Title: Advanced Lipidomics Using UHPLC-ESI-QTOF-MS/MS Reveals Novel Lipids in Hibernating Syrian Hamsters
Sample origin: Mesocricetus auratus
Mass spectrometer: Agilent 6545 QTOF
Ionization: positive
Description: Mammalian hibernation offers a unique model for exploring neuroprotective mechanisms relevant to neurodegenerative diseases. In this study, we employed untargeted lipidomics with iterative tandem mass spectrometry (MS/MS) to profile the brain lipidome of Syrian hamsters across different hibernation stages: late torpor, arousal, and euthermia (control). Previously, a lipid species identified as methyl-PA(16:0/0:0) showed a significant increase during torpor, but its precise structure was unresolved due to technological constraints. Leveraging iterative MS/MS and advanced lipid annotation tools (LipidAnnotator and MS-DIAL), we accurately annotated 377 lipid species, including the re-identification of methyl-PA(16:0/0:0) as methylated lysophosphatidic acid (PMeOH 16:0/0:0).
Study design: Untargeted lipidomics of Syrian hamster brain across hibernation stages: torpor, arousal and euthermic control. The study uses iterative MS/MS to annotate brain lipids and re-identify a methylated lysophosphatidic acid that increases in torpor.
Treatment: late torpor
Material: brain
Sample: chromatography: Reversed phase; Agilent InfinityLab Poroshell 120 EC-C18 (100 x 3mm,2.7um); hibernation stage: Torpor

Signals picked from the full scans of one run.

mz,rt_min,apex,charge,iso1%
226.181,4.33,6.3e2,-,-
803.545,4.33,6.0e2,-,-
559.428,4.33,5.8e2,-,-
246.928,4.33,5.8e2,-,-
538.144,4.35,4.0e3,-,-
521.118,4.35,2.9e3,1,49
413.266,4.35,2.6e3,1,31
539.145,4.35,2.4e3,-,-
423.339,4.35,2.1e3,-,-
429.289,4.35,1.6e3,-,-
443.305,4.35,1.6e3,1,38
540.143,4.35,1.6e3,-,-
358.368,4.35,1.4e3,-,-
782.666,4.35,9.9e2,-,-
458.323,4.35,6.3e2,-,-
741.561,4.35,5.8e2,-,-
369.384,4.37,3.9e3,-,-
196.181,4.37,9.5e2,-,-
992.744,4.37,8.8e2,1,70
501.383,4.37,7.9e2,-,-
573.460,4.37,7.6e2,-,-
472.410,4.37,7.1e2,-,-
449.394,4.37,7.1e2,-,-
281.295,4.37,5.9e2,-,-
140.069,4.37,5.9e2,-,-
528.435,4.37,5.8e2,-,-
156.138,4.38,4.1e3,-,-
481.400,4.38,2.7e3,-,-
619.434,4.38,5.6e2,-,-
401.383,4.40,8.7e2,-,-
408.312,4.40,6.8e2,-,-
479.410,4.40,5.9e2,-,-
429.369,4.42,5.8e3,-,-
393.296,4.42,4.6e3,1,29
101.060,4.42,1.5e3,-,-
129.054,4.42,1.5e3,-,-
259.190,4.42,1.5e3,-,-
407.314,4.42,1.3e3,-,-
388.341,4.42,1.3e3,-,-
111.044,4.42,1.1e3,-,-
948.718,4.42,1.0e3,1,64
399.356,4.42,8.3e2,-,-
262.981,4.42,7.5e2,-,-
825.184,4.42,6.7e2,-,-
152.107,4.43,8.4e2,-,-
436.396,4.43,7.5e2,-,-
300.289,4.43,7.2e2,-,-
597.515,4.43,6.3e2,-,-
401.344,4.45,1.4e3,-,-
894.256,4.45,6.1e2,-,-
852.230,4.45,5.8e2,1,68
784.158,4.45,5.7e2,1,71
904.692,4.47,9.2e2,1,73
363.310,4.47,9.1e2,-,-
148.954,4.48,1.5e3,-,-
573.412,4.48,9.3e2,-,-
860.666,4.50,1.1e3,1,59
825.521,4.50,7.4e2,-,-
521.432,4.50,6.7e2,-,-
230.957,4.52,1.1e3,-,-
817.643,4.52,6.1e2,-,-
484.410,4.52,5.6e2,-,-
152.144,4.53,6.7e2,-,-
824.518,4.55,1.4e3,-,-
816.640,4.57,1.1e3,-,-
140.001,4.57,5.8e2,-,-
105.029,4.58,1.5e3,-,-
688.161,4.58,1.5e3,-,-
689.161,4.58,1.3e3,1,71
531.370,4.58,1.2e3,1,43
893.256,4.58,1.1e3,-,-
895.256,4.58,9.5e2,-,-
1009.182,4.58,6.8e2,1,87
473.317,4.58,5.5e2,-,-
603.451,4.60,1.9e3,1,37
553.421,4.60,1.1e3,-,-
772.613,4.60,1.1e3,1,53
554.425,4.60,6.7e2,-,-
336.311,4.60,6.3e2,-,-
338.255,4.62,6.7e2,-,-
352.975,4.62,6.1e2,-,-
270.315,4.65,6.9e2,-,-
232.930,4.65,6.2e2,-,-
728.587,4.67,1.2e3,1,50
466.368,4.67,6.1e2,-,-
593.157,4.68,1.8e3,-,-
371.101,4.68,1.7e3,-,-
435.347,4.68,6.1e2,-,-
382.281,4.68,5.5e2,-,-
126.127,4.70,6.4e2,-,-
684.562,4.71,1.0e3,1,45
416.372,4.71,7.1e2,-,-
934.639,4.73,8.9e2,1,73
213.009,4.75,1.2e3,-,-
163.968,4.75,1.1e3,-,-
242.977,4.75,6.9e2,-,-
226.990,4.75,6.2e2,-,-
356.352,4.76,8.3e2,-,-
822.563,4.76,5.9e2,-,-
640.535,4.78,1.0e3,1,54
